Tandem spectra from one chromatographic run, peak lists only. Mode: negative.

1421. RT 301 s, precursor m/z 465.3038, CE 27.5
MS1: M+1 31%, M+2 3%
465.3045   100.0 | 96.9610   18.2

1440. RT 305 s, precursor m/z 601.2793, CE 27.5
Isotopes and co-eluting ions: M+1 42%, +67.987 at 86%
465.3043   100.0 | 91.9774   7.4 | 91.9725   4.6
406.4644   4.2 | 376.1918   4.1 | 294.0284   3.7
109.9964   3.6 | 110.9942   3.5 | 167.8582   3.4
92.8832   3.1 | 55.9261   3.1

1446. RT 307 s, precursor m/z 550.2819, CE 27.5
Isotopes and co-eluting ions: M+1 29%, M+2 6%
465.3041   100.0 | 550.2812   21.2 | 91.9774   6.0
91.9720   5.4 | 96.9611   4.7 | 61.9883   3.9
245.1042   3.3 | 465.2373   3.2 | 101.0420   3.2
488.0420   3.2

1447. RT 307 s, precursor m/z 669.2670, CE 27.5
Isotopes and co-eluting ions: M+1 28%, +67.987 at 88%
465.3044   100.0 | 91.9739   14.9 | 533.2894   8.3
560.3243   4.6 | 397.9798   4.3 | 287.1644   4.3
95.9636   3.5

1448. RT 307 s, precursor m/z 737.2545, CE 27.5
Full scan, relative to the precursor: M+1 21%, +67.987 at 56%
465.3046   100.0 | 533.2929   18.7 | 91.9725   7.1
91.9783   6.8 | 381.8675   4.1 | 281.1863   3.8
83.9349   3.6 | 72.9491   3.6 | 134.8517   3.5
58.0097   3.3

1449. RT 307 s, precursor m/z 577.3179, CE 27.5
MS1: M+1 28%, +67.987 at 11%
465.3044   100.0 | 91.9777   9.7 | 91.9728   7.9
401.3436   5.6 | 113.0260   4.9 | 234.8824   4.8
433.7807   4.5 | 96.9608   4.2 | 205.2266   4.1

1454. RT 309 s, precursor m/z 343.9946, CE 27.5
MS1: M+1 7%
300.0051   100.0 | 343.9947   66.6 | 256.0153   48.1
103.9217   29.4 | 227.9829   19.0 | 91.9776   18.5
158.9637   13.2 | 125.1459   12.6 | 141.0473   10.6
325.9988   10.4 | 53.0753   9.2

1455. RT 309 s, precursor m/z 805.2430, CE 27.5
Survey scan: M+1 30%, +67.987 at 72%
465.3037   100.0 | 91.9730   52.7 | 95.0607   21.0
195.2330   19.4 | 90.0165   17.9 | 272.0460   17.4
121.1609   16.4

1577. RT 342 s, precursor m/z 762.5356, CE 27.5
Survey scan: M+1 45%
762.5352   100.0 | 91.9743   12.1 | 557.6364   4.2
480.1553   3.5 | 66.0469   3.0 | 59.0912   2.9

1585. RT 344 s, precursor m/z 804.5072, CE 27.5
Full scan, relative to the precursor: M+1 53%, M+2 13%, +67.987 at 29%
736.5194   100.0 | 91.9740   6.0

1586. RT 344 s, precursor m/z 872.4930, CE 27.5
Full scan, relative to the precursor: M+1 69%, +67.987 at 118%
736.5199   100.0 | 91.9748   15.1 | 404.6504   4.9
659.0222   4.9 | 171.0318   4.9 | 404.9549   4.4
90.8900   4.2 | 261.0850   4.2

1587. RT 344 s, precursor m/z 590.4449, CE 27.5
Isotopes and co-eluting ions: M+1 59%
590.4464   100.0 | 91.9734   16.6 | 365.3418   7.8
424.9912   7.2 | 91.9787   7.0 | 325.1161   6.8
460.1675   6.7 | 108.8845   5.6

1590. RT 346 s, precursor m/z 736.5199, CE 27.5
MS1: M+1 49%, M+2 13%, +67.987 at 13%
736.5203   100.0 | 81.8395   5.5 | 91.9735   1.3

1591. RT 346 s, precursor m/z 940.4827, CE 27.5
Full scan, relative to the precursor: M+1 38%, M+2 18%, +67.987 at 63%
736.5200   100.0 | 91.9734   12.1 | 169.1584   3.3
874.2720   3.2 | 157.0513   3.1

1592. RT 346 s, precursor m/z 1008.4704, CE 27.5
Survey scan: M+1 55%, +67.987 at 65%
736.5203   100.0 | 91.9773   14.4 | 112.9871   5.1
349.0751   4.8 | 392.1463   4.3 | 413.5056   3.9
386.1224   3.9 | 145.0650   3.4

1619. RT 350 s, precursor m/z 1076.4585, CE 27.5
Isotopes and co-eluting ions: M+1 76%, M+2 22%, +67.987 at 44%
736.5190   100.0 | 1041.6941   12.9 | 584.0089   12.4
692.9019   11.3 | 1072.6805   10.9 | 91.9733   10.9
771.2889   10.9 | 934.0328   10.7 | 482.3634   10.5
917.7824   9.7 | 289.8369   9.1 | 123.1264   7.8

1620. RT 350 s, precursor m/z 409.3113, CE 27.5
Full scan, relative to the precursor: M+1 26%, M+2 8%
409.3115   100.0 | 91.9758   2.7 | 304.7275   0.9
116.9302   0.8 | 50.0186   0.8 | 87.8858   0.7

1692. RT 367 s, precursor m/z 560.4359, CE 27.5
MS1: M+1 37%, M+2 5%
560.4356   100.0 | 91.9730   4.5 | 91.9781   2.6
374.8829   2.5 | 301.7511   2.2 | 167.9124   2.1
266.9648   1.9 | 105.9480   1.9 | 200.8156   1.9
51.0331   1.6

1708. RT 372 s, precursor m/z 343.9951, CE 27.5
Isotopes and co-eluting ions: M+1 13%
300.0048   100.0 | 256.0158   50.8 | 343.9955   44.6
103.9214   31.3 | 91.9757   18.7 | 227.9850   15.9
245.9946   14.0 | 264.0916   12.6 | 292.1289   11.8
147.8572   11.4 | 69.0236   10.6

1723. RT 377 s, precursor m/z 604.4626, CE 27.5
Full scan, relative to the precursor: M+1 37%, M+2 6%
604.4622   100.0 | 350.2372   9.3 | 392.2478   3.0
91.9730   1.8 | 97.8558   1.0 | 531.5641   1.0
379.9586   0.9 | 193.1328   0.9 | 150.9074   0.8
372.1857   0.8 | 240.8563   0.8

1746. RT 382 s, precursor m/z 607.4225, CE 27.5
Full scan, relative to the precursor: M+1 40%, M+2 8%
91.9766   100.0 | 420.1718   28.8 | 242.9000   28.8
189.1177   26.8 | 117.1562   24.1

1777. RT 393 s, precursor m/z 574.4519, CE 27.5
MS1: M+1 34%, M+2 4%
574.4512   100.0 | 91.9751   0.8 | 491.5768   0.6
149.8248   0.6 | 166.1119   0.5

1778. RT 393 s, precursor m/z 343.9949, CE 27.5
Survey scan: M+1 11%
300.0059   100.0 | 343.9943   71.9 | 256.0148   37.6
227.9836   21.3 | 91.9771   21.0 | 103.9212   17.8
158.9635   13.7 | 211.1131   13.2 | 132.1713   13.0
245.9951   13.0 | 55.0390   12.0 | 273.0395   11.3

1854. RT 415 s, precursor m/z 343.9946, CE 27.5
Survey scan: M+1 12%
300.0048   100.0 | 343.9945   64.6 | 256.0156   55.5
227.9857   27.7 | 158.9632   19.0 | 91.9742   13.9
93.1245   12.0 | 162.1404   11.9 | 322.6980   11.8
51.0665   10.5 | 67.0403   10.2

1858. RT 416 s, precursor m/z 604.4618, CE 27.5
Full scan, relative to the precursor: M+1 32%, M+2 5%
604.4626   100.0 | 91.9753   18.6 | 342.8947   7.7
384.0782   7.1 | 119.9636   5.4

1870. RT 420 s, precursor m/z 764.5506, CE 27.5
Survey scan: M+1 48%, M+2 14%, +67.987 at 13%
764.5507   100.0 | 279.2327   11.4 | 84.9543   5.8
277.2178   4.7 | 91.9759   2.8 | 84.9487   1.2
753.6848   0.8 | 565.3900   0.7 | 57.0595   0.6
105.9960   0.6

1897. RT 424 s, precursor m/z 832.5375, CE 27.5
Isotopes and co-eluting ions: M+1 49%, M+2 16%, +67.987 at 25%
764.5526   100.0 | 91.9771   56.1 | 729.8630   16.3
477.5114   15.3 | 72.0577   13.8

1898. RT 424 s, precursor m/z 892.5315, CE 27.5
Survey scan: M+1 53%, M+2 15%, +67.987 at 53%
112.9873   100.0 | 91.9723   68.2 | 91.9788   52.6
89.0251   27.6 | 344.1566   20.3 | 393.3882   18.9
93.8710   18.4 | 514.0718   18.1 | 279.2376   17.9
322.0396   17.6 | 302.7283   17.2

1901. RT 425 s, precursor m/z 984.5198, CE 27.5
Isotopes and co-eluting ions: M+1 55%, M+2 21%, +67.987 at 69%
112.9873   100.0 | 91.9741   56.8 | 91.9794   21.7
287.2552   13.7 | 718.6545   13.5 | 740.6359   13.3
749.0607   12.5 | 110.9257   11.4

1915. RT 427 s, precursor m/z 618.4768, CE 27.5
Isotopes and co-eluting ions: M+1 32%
618.4775   100.0 | 364.2531   11.8 | 91.9774   4.7
406.2648   2.3 | 249.2511   1.3 | 566.4269   1.3
447.4304   1.1 | 128.0469   1.1 | 60.0245   0.9

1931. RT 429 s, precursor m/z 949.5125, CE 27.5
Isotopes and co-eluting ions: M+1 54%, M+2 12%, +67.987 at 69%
112.9872   100.0 | 91.9734   16.1 | 180.9742   6.9
331.0474   6.1 | 606.3099   4.8 | 374.2024   4.8
181.1683   4.0

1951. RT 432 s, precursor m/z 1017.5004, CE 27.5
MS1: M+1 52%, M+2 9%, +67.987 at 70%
112.9871   100.0 | 91.9757   41.9 | 180.9745   17.7
255.0068   9.7 | 439.1288   9.3 | 925.9207   8.4
500.4536   7.8 | 139.0957   7.6 | 313.7618   7.4
122.1216   7.4 | 77.9509   7.2

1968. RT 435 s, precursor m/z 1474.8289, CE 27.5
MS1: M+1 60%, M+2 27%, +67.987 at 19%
1006.3636   100.0 | 1022.6604   85.6 | 119.0362   76.7
367.8063   72.8 | 601.0237   67.0 | 555.0034   65.4
183.0830   64.8

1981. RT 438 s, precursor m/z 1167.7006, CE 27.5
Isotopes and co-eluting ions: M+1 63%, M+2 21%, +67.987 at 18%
306.0833   100.0 | 91.9735   58.6 | 441.1216   57.8
236.1593   56.4 | 724.6505   56.3 | 232.0136   52.3
158.0471   48.9 | 87.0096   48.5 | 83.1162   46.1
180.0564   45.6

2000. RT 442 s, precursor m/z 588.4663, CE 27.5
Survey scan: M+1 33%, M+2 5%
588.4673   100.0 | 91.9748   2.9 | 260.0553   0.6
536.5410   0.6 | 154.1967   0.6 | 368.0906   0.6
345.8075   0.6 | 298.0947   0.6 | 205.1570   0.6
212.2000   0.6

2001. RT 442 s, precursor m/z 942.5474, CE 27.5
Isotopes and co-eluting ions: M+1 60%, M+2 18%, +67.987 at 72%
112.9871   100.0 | 91.9759   18.1 | 171.9586   4.0
205.7647   3.7 | 564.2951   3.6 | 129.9054   3.5
260.8007   3.5 | 415.6991   3.5 | 123.9585   3.2
144.0280   3.0

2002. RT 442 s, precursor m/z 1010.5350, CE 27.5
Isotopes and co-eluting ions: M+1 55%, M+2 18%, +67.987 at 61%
112.9872   100.0 | 91.9769   18.9 | 712.1249   4.4
261.7411   4.1 | 279.2367   4.0 | 310.7936   3.6
176.0104   3.3

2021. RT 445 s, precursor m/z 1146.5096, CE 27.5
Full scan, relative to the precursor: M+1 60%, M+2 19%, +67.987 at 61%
112.9872   100.0 | 91.9776   24.5 | 180.9745   17.2
91.9720   15.3 | 846.9826   10.4 | 749.8679   9.6
1037.7498   9.1 | 248.9605   8.4 | 464.5589   7.6
140.0298   7.5 | 248.8339   7.2

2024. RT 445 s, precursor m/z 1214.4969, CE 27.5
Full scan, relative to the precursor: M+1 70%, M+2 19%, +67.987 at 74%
112.9873   100.0 | 91.9784   49.0 | 91.9719   34.6
180.9740   19.9 | 248.9619   15.1 | 1169.7944   14.9
1088.1647   14.4 | 551.8557   13.7 | 223.8626   12.0
89.0012   10.8

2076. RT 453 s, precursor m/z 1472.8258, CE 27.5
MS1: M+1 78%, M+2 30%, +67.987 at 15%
306.0831   100.0 | 1472.8126   37.1 | 770.3248   35.9
516.7990   31.2 | 525.9802   28.8 | 561.5994   27.1
116.9366   26.0 | 307.0656   23.9

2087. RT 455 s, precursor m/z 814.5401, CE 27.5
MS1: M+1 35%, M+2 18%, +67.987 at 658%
279.2338   100.0 | 303.2339   50.3 | 91.9724   32.1
91.9783   31.4 | 253.2173   24.5 | 211.8576   20.0
292.9659   18.8 | 59.0442   17.6 | 388.0917   15.9
311.2520   15.9 | 257.3056   15.5 | 113.0421   15.0

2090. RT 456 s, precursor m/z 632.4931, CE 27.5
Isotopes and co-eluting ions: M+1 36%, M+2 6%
632.4929   100.0 | 91.9759   12.3 | 364.2544   10.0
222.1479   4.1 | 63.9802   3.0

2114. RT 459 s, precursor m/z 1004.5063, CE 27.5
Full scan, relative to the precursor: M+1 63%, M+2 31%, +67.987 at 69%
112.9871   100.0 | 91.9735   32.5 | 180.9758   9.3
703.7469   8.0 | 323.1150   7.8 | 249.2439   7.3
280.1375   6.7 | 98.0612   6.6

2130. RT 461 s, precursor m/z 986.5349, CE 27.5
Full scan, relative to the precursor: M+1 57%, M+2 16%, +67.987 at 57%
112.9872   100.0 | 91.9776   13.4 | 91.9714   5.5
303.2334   3.3 | 452.7086   3.0

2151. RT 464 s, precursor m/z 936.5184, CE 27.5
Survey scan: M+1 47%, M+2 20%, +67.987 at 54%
112.9872   100.0 | 91.9757   34.8 | 255.4680   8.2
304.3389   7.1 | 107.7615   6.6 | 85.7679   5.7

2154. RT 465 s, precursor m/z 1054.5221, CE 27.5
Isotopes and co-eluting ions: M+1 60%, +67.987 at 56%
112.9870   100.0 | 91.9759   38.1 | 180.9742   7.8
370.7366   4.3 | 634.1109   4.2 | 623.4618   4.2
268.8556   4.2 | 505.7105   4.1 | 213.2711   4.1

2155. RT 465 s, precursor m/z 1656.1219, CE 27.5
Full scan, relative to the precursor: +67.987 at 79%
303.2330   100.0 | 279.2334   77.2 | 304.2374   27.5
790.5542   19.3 | 1560.6622   18.5 | 280.2369   17.2
967.0121   17.1 | 660.7153   16.7 | 1238.1971   15.8
664.1843   15.0 | 315.2009   12.8 | 342.2194   12.3
220.2445   12.2 | 211.4164   11.6

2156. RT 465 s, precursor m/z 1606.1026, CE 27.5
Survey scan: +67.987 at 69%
279.2328   100.0 | 303.2340   53.8 | 280.2376   24.0
938.9333   18.6 | 112.9868   17.5 | 253.2188   17.4
1064.5095   16.2 | 538.7768   15.5 | 304.2382   12.8
168.0457   9.9 | 138.8553   8.3 | 115.5262   8.1
118.3708   7.6

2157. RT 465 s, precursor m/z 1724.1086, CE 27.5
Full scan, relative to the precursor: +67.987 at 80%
993.9027   100.0 | 723.7258   95.0 | 1132.5732   90.8
408.7418   90.2 | 1606.9934   90.2 | 303.2341   88.2
294.8964   83.0 | 270.2470   71.2 | 211.0155   67.7
301.4779   67.6 | 241.7532   66.7 | 168.1997   62.5
180.7421   57.2 | 125.9832   51.8

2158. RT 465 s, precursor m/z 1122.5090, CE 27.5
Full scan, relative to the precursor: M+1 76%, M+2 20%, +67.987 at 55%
112.9871   100.0 | 91.9770   59.2 | 91.9707   12.8
180.9747   11.7 | 406.2267   9.3 | 368.1530   8.8
450.2255   8.5 | 822.3924   8.3 | 699.4821   8.1
396.8842   8.0 | 398.0548   7.9 | 629.8592   7.9
181.8536   7.9 | 410.8458   7.8

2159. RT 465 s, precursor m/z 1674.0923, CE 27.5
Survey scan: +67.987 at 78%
1333.2522   100.0 | 701.4548   79.3 | 279.2313   70.5
460.8965   69.5 | 132.9805   38.4 | 133.1439   37.9

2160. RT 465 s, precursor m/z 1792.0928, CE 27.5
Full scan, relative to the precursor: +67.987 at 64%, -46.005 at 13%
985.4856   100.0 | 1211.7528   97.9 | 759.8130   83.2
408.7227   75.3 | 277.3303   64.1 | 165.1638   56.7
199.4140   56.5 | 145.9034   46.7 | 137.7581   46.2

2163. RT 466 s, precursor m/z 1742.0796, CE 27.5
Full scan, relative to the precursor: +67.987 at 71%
781.1555   100.0 | 815.8517   98.3 | 605.8276   91.7
456.2588   90.1 | 531.4990   89.3 | 343.4563   84.6
485.8636   82.0 | 380.9162   79.0 | 329.8510   77.6
202.3555   76.2 | 207.7583   68.2 | 138.5133   59.5
145.0624   57.7 | 137.1241   49.0

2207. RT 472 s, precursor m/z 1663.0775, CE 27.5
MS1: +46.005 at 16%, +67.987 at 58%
857.5156   100.0 | 303.2336   50.1 | 255.2332   35.2
553.2759   23.4 | 241.0132   22.9 | 391.2257   17.2
673.4664   16.7 | 593.8613   14.6 | 305.4316   13.6
217.0341   12.3 | 387.2754   12.3 | 303.2034   12.0
167.2240   9.8 | 188.7363   9.4

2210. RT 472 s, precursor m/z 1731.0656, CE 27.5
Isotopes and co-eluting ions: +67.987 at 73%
857.5223   100.0 | 858.5275   54.4 | 303.2330   29.8
241.0132   26.1 | 593.7055   23.0 | 922.5949   20.7
363.2683   20.2 | 319.0453   18.4 | 553.4204   18.2
331.7252   17.2 | 246.4088   15.0 | 238.6304   14.2
137.1306   12.1 | 138.9001   11.5

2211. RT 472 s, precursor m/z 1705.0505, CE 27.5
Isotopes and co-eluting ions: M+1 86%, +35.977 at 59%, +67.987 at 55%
857.5206   100.0 | 255.2331   30.1 | 1022.3880   26.8
1351.0223   23.4 | 303.2311   22.2 | 741.3109   22.0
303.1982   17.8 | 237.8993   17.1 | 127.7473   15.6
234.2556   15.6 | 182.0289   13.3 | 133.8080   11.5

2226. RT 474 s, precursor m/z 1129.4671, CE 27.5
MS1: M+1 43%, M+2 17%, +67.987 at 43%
91.9730   100.0 | 857.5190   84.0 | 330.9810   28.5
541.2249   25.1 | 734.9711   24.9 | 172.2050   22.2
162.1013   21.1

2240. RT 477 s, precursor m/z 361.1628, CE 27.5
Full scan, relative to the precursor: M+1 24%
236.1059   100.0 | 91.9750   73.7 | 221.1551   46.6
293.1768   32.1 | 193.2472   8.7 | 75.8817   8.3
50.9515   7.4

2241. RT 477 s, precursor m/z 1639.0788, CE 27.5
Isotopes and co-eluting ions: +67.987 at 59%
857.5193   100.0 | 303.2337   36.4 | 241.0124   27.6
255.2333   25.0 | 391.2258   18.5 | 553.2740   14.8
1166.7532   9.6 | 883.5217   8.8 | 983.2505   8.1
1054.3430   8.0 | 571.2881   7.8 | 1134.7069   7.8
800.7047   7.2 | 152.9969   6.9

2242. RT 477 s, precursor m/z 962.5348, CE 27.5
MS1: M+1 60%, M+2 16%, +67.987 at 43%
112.9871   100.0 | 91.9753   16.6 | 279.2347   6.2
328.7708   3.9 | 473.1963   3.9 | 663.8098   3.7

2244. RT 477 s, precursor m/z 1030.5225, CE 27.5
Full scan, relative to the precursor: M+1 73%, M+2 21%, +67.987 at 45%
112.9871   100.0 | 91.9766   26.9 | 180.9734   9.1
596.5936   6.4 | 667.1179   6.1

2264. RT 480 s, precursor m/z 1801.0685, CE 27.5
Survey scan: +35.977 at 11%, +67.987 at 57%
883.5447   100.0 | 884.5484   52.3 | 417.2437   23.7
1168.3214   23.1 | 949.6263   22.8 | 576.1883   19.2
279.0987   18.8 | 202.3240   14.6 | 212.5356   14.3
138.5930   11.2 | 154.1915   11.2 | 142.5717   11.0

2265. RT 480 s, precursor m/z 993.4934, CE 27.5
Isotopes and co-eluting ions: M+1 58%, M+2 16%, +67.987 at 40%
91.9728   100.0 | 857.5204   96.1 | 91.9790   61.6
255.2346   54.4 | 825.8257   36.0 | 352.1183   34.6
301.8421   33.0 | 207.8293   32.9 | 204.0858   32.0
171.0397   28.4 | 71.0784   26.6

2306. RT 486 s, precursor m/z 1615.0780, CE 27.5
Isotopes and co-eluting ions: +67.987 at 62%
833.5187   100.0 | 241.0130   23.9 | 255.2345   23.0
704.5863   22.0 | 279.2347   20.8 | 681.8218   20.8
391.2261   18.9 | 690.4100   16.8 | 385.2464   15.5
314.3416   14.7 | 433.5856   14.3 | 313.7570   14.0
212.4049   12.9 | 243.8577   12.4

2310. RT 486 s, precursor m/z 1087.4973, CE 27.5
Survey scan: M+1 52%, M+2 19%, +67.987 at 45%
883.5276   100.0 | 91.9741   69.8 | 519.2878   20.6
779.2673   20.4 | 194.9448   20.1 | 168.9322   19.5
264.2627   19.0 | 109.9011   18.8 | 79.0759   16.9

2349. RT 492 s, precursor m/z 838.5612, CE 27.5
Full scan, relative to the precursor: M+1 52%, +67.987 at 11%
303.2332   100.0 | 267.2326   41.6 | 91.9778   12.3
91.9716   7.2 | 259.2433   6.9 | 168.0446   6.9
492.3132   5.8 | 686.1393   5.3 | 616.7131   5.0
166.1210   4.5 | 79.1019   3.7

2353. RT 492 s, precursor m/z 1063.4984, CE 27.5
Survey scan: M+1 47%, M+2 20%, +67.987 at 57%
859.5342   100.0 | 91.9783   45.2 | 91.9722   29.1
279.2343   21.9 | 281.2477   21.3 | 330.9824   18.7
559.0025   15.9 | 590.7040   14.7 | 120.9450   12.6
76.8721   12.4

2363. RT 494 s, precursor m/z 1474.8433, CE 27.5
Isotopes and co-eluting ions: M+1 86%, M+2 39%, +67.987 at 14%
306.0826   100.0 | 1474.8213   89.8 | 1167.7542   36.6
684.8470   21.7 | 158.0474   21.4 | 1064.9158   19.2
1383.3890   16.7 | 779.4102   16.4 | 419.0438   16.0
113.0259   15.7 | 205.0704   14.5 | 188.9234   14.4
142.9324   14.2

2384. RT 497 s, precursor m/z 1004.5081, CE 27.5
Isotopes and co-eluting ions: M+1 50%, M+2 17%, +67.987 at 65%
112.9872   100.0 | 91.9752   31.9 | 163.8186   9.9
589.7939   9.8 | 764.5884   9.2 | 180.9743   9.2

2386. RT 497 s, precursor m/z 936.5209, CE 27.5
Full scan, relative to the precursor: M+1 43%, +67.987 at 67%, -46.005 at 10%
112.9871   100.0 | 91.9772   26.9 | 815.2337   8.0
365.1422   7.4 | 344.3780   6.9

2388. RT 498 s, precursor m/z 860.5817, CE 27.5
281.2488   100.0 | 279.2333   91.4 | 241.0121   82.8
152.9975   46.5 | 282.2510   45.2 | 280.2353   44.0
327.2336   35.9 | 91.9742   35.1 | 297.0371   24.9
417.2428   24.7 | 283.2439   21.0 | 580.2997   19.6
78.9595   19.5 | 223.0018   18.7

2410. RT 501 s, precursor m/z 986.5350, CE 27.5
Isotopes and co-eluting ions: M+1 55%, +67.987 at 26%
112.9872   100.0 | 91.9766   28.3 | 729.5594   5.5
433.5247   5.0 | 266.8763   4.6 | 75.9610   3.9
76.0012   3.8

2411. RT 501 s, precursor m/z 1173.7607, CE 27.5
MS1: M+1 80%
1173.7625   100.0 | 257.1553   15.5 | 91.9729   11.7
361.7965   5.3 | 989.4616   5.1 | 152.1042   5.1
277.1785   4.9 | 826.0676   4.7 | 613.3494   4.5
675.2640   4.2 | 712.3755   4.1 | 826.2296   4.0
282.6935   3.8 | 124.9197   3.4

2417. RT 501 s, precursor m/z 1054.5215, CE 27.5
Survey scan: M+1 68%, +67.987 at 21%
91.9751   100.0 | 112.9872   65.2 | 168.8027   23.9
323.0112   22.3 | 624.6439   21.2 | 628.9462   20.9
154.1441   20.0 | 99.9838   18.6

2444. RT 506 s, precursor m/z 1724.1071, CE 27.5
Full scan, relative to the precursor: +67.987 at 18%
327.2324   100.0 | 255.2336   54.8 | 790.5409   54.4
338.1455   46.4 | 263.5474   36.5 | 321.2359   35.7
267.6348   35.1 | 163.3759   34.5 | 217.9337   29.8
138.4340   23.0

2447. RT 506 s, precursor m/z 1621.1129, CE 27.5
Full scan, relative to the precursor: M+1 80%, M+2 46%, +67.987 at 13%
687.5453   100.0 | 112.9866   46.1 | 484.0085   12.1
414.5830   11.6 | 268.2388   10.8 | 165.8081   9.6
198.6485   9.5 | 175.7076   8.6 | 111.7772   7.0

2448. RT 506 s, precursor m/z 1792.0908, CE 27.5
929.9713   100.0 | 972.8270   78.9 | 185.8439   45.8
171.1310   41.5 | 154.1934   37.7

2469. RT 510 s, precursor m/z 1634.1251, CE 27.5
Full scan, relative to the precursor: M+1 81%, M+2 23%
1450.6521   100.0 | 1605.8385   96.2 | 396.2912   79.7
699.3928   70.5 | 208.6117   59.2 | 171.9817   53.6
167.2020   48.4 | 138.2762   43.5 | 127.6118   43.3
151.9377   43.0

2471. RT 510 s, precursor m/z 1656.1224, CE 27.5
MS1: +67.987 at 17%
327.2334   100.0 | 255.2334   83.5 | 283.2434   41.9
790.5400   40.4 | 791.5438   30.6 | 328.2371   28.6
480.3099   23.9 | 284.2469   11.2 | 256.2367   11.1
168.0437   5.2 | 224.0705   4.8 | 229.1965   4.3
481.3120   3.4

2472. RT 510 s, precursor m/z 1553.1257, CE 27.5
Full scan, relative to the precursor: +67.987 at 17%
687.5457   100.0 | 168.0442   10.2 | 327.2338   5.7
255.2329   4.1 | 790.5389   3.7

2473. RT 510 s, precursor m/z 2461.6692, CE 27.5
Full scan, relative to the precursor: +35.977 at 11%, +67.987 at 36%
327.2328   100.0 | 790.5388   83.5 | 255.2334   82.7
283.2429   46.0 | 480.3119   25.5 | 791.5461   19.8
497.4928   9.3 | 1656.0564   9.2 | 804.4578   9.0
513.6309   7.7 | 216.8498   6.9 | 295.5780   6.5
190.0123   6.5 | 211.3121   6.1

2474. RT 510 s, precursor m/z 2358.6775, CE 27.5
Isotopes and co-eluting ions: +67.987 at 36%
687.5453   100.0 | 688.5494   16.4 | 327.2335   10.9
168.0439   7.8 | 255.2326   7.7 | 790.5403   6.8
480.3070   3.3

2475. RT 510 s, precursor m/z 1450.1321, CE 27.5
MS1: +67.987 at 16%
687.5463   100.0 | 688.5488   78.7 | 168.0439   23.9
1136.4076   6.7 | 452.8836   6.6 | 541.1401   6.6
465.1942   6.2 | 389.3722   6.0 | 270.1772   5.9
426.7584   5.5

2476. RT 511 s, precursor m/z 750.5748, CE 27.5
255.2334   100.0 | 690.5565   84.6 | 227.2025   63.3
168.0442   30.8 | 91.9766   27.5 | 689.5502   14.7
78.9595   9.1 | 688.5488   7.8 | 170.0483   6.1
169.0483   4.8 | 452.2830   4.7 | 255.2612   3.9

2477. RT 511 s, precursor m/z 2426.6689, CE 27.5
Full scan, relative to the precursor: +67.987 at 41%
687.5480   100.0 | 688.5480   47.2 | 1037.4706   23.9
926.0941   22.4 | 816.5386   21.6 | 249.3537   18.3
215.4356   15.2 | 173.9684   13.8

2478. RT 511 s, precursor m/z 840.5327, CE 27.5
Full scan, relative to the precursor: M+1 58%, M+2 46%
327.2323   100.0 | 255.2330   69.1 | 91.9751   57.5
283.2431   40.2 | 480.3072   18.0 | 139.0341   14.0
323.3580   13.2 | 177.1921   13.2 | 326.8167   12.7
78.9711   11.4

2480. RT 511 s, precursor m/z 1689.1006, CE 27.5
1350.8014   100.0 | 314.9370   73.2 | 593.8206   71.8
283.3535   53.9 | 161.0088   52.1 | 135.7968   47.6
126.5763   40.7

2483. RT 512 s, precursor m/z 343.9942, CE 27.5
91.9737   100.0 | 300.0065   93.0 | 91.9788   43.6
122.0961   35.3

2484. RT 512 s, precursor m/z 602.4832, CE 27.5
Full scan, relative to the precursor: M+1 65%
91.9740   100.0 | 602.4818   90.6 | 336.0588   12.6
74.0241   9.6

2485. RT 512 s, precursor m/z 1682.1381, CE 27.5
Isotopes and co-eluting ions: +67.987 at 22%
327.2332   100.0 | 281.2488   37.8 | 255.2334   36.6
283.2427   32.2 | 328.2361   21.5 | 816.5574   21.0
790.5453   16.9 | 480.3118   13.6 | 506.3255   13.1
791.5457   11.5 | 817.5642   10.5 | 284.2471   9.0
282.2525   8.4 | 327.2695   7.6

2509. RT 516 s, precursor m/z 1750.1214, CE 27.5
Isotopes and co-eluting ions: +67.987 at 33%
580.4040   100.0 | 678.1799   94.8 | 327.2354   93.6
459.6734   83.6 | 368.2043   82.3 | 213.6264   58.3
198.8718   56.7 | 168.9819   54.3 | 147.5334   44.7

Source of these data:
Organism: Mus musculus
Instrument: Thermo Q Exactive Orbitrap
This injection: material: blood plasma; medium: control diet; treatment: dimethyl fumarate; sample source: Plasma; diet: ctrl; chromatography: Reversed phase; Thermo Acclaim C30 (150 x 2.1mm,3um)
Study: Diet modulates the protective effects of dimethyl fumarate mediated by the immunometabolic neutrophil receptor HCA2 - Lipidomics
